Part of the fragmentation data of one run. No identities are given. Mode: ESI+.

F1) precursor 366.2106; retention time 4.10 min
# mz|Height
110.074|100.0
156.080|43.9
302.193|24.3
147.120|8.0
348.199|6.8
366.208|5.5
111.077|5.2
83.063|4.0

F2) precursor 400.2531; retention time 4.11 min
# mz|Height
142.090|100.0
86.099|62.4
227.181|54.2
255.177|44.3
183.188|22.7
171.116|19.2
199.114|14.7
145.106|12.1
398.261|11.6
121.065|10.4
149.064|9.8
157.104|9.4
349.216|8.9
228.185|8.7
143.093|7.9
187.113|7.9
163.153|7.8
306.213|7.5
225.162|7.3
123.083|7.2
141.107|7.0
87.104|7.0

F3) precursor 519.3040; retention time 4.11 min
# mz|Height
435.258|100.0
164.111|53.5
465.269|48.8
176.112|39.7
391.268|36.7
436.266|35.1
84.084|31.2
519.299|28.7
194.122|22.4
447.262|19.0
403.265|16.7
147.117|15.2
181.136|14.7
373.255|13.8
128.073|12.9
517.288|12.5
357.249|11.9
483.281|11.9
110.062|11.6
145.089|10.8
225.131|10.8
291.165|10.2

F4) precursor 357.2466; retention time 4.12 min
# mz|Height
84.084|100.0
130.089|57.9
147.119|47.3
129.105|46.5
321.224|28.8
357.247|15.0
193.126|7.7
165.132|6.8
105.073|6.5
105.036|6.1
293.229|5.9
133.104|5.5
141.058|5.5
303.213|5.3
163.079|5.0
85.087|4.8
175.115|4.8
131.091|4.2

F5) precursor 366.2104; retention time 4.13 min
# mz|Height
110.074|100.0
156.080|31.7
302.193|28.3
364.258|17.0
147.120|10.7
149.064|9.8
111.079|8.6
366.205|8.4
219.013|8.2
347.193|7.4
95.063|7.0
133.102|6.9
105.072|6.7
222.164|6.5
165.133|6.4
119.091|6.3
348.196|6.0
349.210|5.9
154.101|5.9
107.091|5.8
346.245|5.4
302.154|5.2

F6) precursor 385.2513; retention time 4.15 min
# mz|Height
175.123|100.0
385.253|94.5
128.110|56.2
116.073|33.1
158.097|27.6
112.089|22.8
193.126|16.8
308.192|16.0
147.121|13.9
70.068|13.9
210.153|13.8
130.101|13.5
262.187|11.5
115.089|9.9
307.208|8.3
133.104|8.1
212.169|8.0
140.083|7.8
114.105|7.4
350.213|7.3
240.164|6.2
176.125|6.0

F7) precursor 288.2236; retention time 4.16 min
# mz|Height
85.031|100.0
288.223|17.8
229.148|11.6
144.105|11.2

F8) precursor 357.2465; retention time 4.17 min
# mz|Height
84.084|100.0
130.089|83.3
147.118|30.7
293.228|18.4
133.104|12.4
275.217|11.8
129.105|11.0
357.246|9.9
193.126|9.7
321.224|7.6
85.086|5.5
105.072|5.2
131.091|5.1
165.130|4.6
276.204|4.5

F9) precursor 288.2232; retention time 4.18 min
# mz|Height
85.031|100.0
288.222|18.0
144.105|11.0
229.149|9.8

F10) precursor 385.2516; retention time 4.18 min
# mz|Height
175.123|100.0
385.254|94.2
158.096|29.5
116.074|25.1
210.153|21.2
128.110|20.0
353.256|17.7
308.194|17.1
130.100|16.7
193.125|16.0
112.090|13.7
147.119|13.0
133.105|11.6
262.188|10.1
350.219|9.6
157.104|9.2
70.067|9.1
211.153|8.9
95.063|7.9
159.121|7.7
322.219|7.6
119.089|7.5

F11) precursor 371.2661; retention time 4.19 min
# mz|Height
353.255|100.0
147.121|75.8
145.104|60.2
133.104|51.9
197.137|51.0
252.194|49.0
159.120|45.0
157.106|37.5
371.267|35.8
225.170|34.9
193.127|34.2
211.152|32.3
169.105|31.4
185.136|31.0
105.073|30.9
335.245|29.9
131.088|26.4
119.089|26.0
107.089|25.1
173.136|24.1
175.115|23.5
183.119|21.3

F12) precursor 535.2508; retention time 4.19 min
# mz|Height
193.127|100.0
147.120|69.6
145.054|59.3
127.042|50.6
211.138|49.8
133.104|27.2
85.030|27.0
165.131|24.1
533.292|21.1
175.116|19.7
97.030|16.4
409.243|15.8
355.185|13.8
194.130|12.8
373.199|12.8
105.073|10.6
137.063|10.4
148.006|10.1
272.071|10.0
191.041|8.9
377.134|8.0
229.149|8.0

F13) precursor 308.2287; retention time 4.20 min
# mz|Height
308.229|100.0
290.218|72.2
291.221|12.9
262.222|12.0
179.134|10.9
136.079|5.9
122.063|4.8
192.143|3.2
123.071|3.1

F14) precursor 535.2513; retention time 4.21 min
# mz|Height
193.126|100.0
147.120|63.0
145.052|47.9
127.042|44.8
211.137|32.6
133.105|28.8
148.007|25.8
97.030|25.5
165.131|23.7
355.182|23.0
194.131|22.6
533.280|21.6
85.030|16.7
480.290|14.8
272.071|13.0
126.025|12.0
109.031|11.8
462.278|10.8
175.117|10.7
191.044|10.5
151.115|10.5
148.123|9.6

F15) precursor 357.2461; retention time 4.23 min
# mz|Height
84.083|100.0
130.089|66.7
293.228|33.4
275.218|26.2
147.118|18.8
129.105|18.3
248.206|10.4
321.224|7.1
339.236|6.4
193.126|6.4
258.191|5.5
131.092|5.0
294.229|4.9
85.086|4.4
165.105|4.2

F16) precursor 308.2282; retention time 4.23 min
# mz|Height
308.228|100.0
290.217|69.9
291.220|13.1
262.221|10.9
179.134|9.5
136.079|6.2
192.142|4.2
122.062|4.1
123.073|3.1

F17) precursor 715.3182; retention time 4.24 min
# mz|Height
193.126|100.0
211.137|84.4
145.053|79.4
204.091|60.4
127.042|39.9
147.119|38.4
355.183|38.0
373.194|34.4
229.148|29.2
165.131|20.6
85.031|19.4
126.058|16.4
163.063|15.9
175.115|14.8
194.130|14.8
97.031|14.5
337.173|11.4
133.103|10.4
212.141|10.4
357.244|8.8
356.185|7.5
374.198|7.4

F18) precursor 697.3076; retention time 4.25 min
# mz|Height
193.126|100.0
211.137|65.9
145.053|56.1
127.042|42.6
147.120|40.5
355.181|31.9
373.195|23.0
165.131|22.3
229.148|21.4
85.031|19.7
194.130|18.4
357.247|18.1
97.031|16.4
175.116|14.6
212.141|14.4
163.063|12.6
133.104|9.9
337.172|9.4
356.185|8.4
374.196|8.1
146.053|7.2
109.030|6.1

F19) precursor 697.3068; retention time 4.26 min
# mz|Height
193.126|100.0
145.052|74.2
211.137|73.0
147.120|46.6
229.148|34.2
127.041|33.3
355.182|24.4
165.130|23.7
194.130|17.3
85.031|17.2
373.192|17.2
133.104|13.5
175.115|12.8
212.140|12.0
337.173|10.4
97.032|10.1
163.065|9.2
109.030|8.3
146.058|7.7
357.247|7.6
374.197|7.3
213.126|5.3

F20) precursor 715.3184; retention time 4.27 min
# mz|Height
204.091|100.0
126.057|32.0
193.126|23.7
145.052|16.3
211.137|14.5
138.057|9.9
147.119|9.1
186.079|8.8
127.041|7.8
355.182|7.0
229.149|6.0
168.069|5.7
373.193|4.9
205.095|4.2

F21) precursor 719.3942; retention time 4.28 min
# mz|Height
204.091|100.0
126.058|38.8
138.058|11.4
205.094|9.5
186.080|9.1
168.069|8.5
462.279|4.5

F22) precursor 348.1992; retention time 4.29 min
# mz|Height
302.192|100.0
348.199|19.9
303.195|16.9
149.100|16.6
110.074|15.2
123.083|13.3
127.114|12.0
287.204|11.1
333.211|11.1
293.214|11.0
193.163|11.0
211.174|10.8
155.110|9.2
147.118|8.2
189.131|8.0
131.089|7.2
151.115|7.1
275.206|6.6
125.101|6.4
95.051|6.3
165.131|6.0
107.089|5.4

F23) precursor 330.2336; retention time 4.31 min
# mz|Height
149.062|100.0
209.121|45.7
105.036|21.9
125.062|18.6
191.111|11.5
127.114|8.6
163.115|7.9
150.066|7.3
181.126|7.0
295.195|5.6
277.185|4.5
149.099|4.5
155.109|4.2

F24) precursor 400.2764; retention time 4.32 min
# mz|Height
400.277|100.0
135.119|20.2
153.130|19.1
161.136|15.3
144.106|15.2
179.146|13.9
93.072|10.5
197.159|10.4
109.105|8.1
97.067|7.9
123.081|7.6
107.088|7.4
119.088|7.1
133.104|7.0
121.103|6.3
81.072|6.1
191.146|5.6
398.253|5.3
95.087|4.8
83.088|4.8
209.121|4.8
95.052|4.4

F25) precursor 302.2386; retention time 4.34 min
# mz|Height
85.031|100.0
302.238|23.6
243.163|13.1
144.104|10.4
159.142|4.1

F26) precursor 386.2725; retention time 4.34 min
# mz|Height
128.110|100.0
241.195|14.8
86.099|11.0
129.114|7.9

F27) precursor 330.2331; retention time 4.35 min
# mz|Height
149.063|100.0
105.036|25.3
209.122|11.8
150.066|6.6
125.063|5.0

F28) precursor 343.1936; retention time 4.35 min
# mz|Height
105.036|100.0
163.079|97.4
147.120|33.2
133.063|24.6
193.126|15.7
105.072|11.1
175.113|10.9
149.098|10.7
133.104|10.6
164.081|10.6
125.099|10.2
116.037|9.7
165.131|9.4
87.058|8.9
93.072|8.2
151.081|7.9
106.041|7.0
135.083|6.9
123.120|6.7
137.098|6.5
273.103|6.3
123.083|6.2

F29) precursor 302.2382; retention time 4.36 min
# mz|Height
85.031|100.0
302.239|22.3
243.163|11.3
144.105|7.3
81.074|4.5
105.037|4.2

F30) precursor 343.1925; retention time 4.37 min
# mz|Height
163.079|100.0
105.035|94.8
133.064|31.5
147.119|28.1
193.128|20.2
175.114|19.0
133.103|16.4
131.089|13.9
151.116|12.8
165.129|12.1
164.083|10.8
93.072|10.7
262.150|10.6
123.083|10.5
149.100|9.7
107.089|9.3
109.068|9.3
105.073|8.8
125.098|8.7
81.072|8.4
119.088|7.9
137.061|7.4

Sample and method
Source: Homo sapiens
MS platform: maXis
Study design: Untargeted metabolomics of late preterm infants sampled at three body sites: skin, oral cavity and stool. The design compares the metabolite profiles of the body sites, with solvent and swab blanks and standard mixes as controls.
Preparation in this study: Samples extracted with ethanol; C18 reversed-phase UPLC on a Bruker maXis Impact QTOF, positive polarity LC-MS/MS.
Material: feces
Method: C18 RP-UPLC maXis Impact positive mode
Clinical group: healthy late preterm infant
Keywords: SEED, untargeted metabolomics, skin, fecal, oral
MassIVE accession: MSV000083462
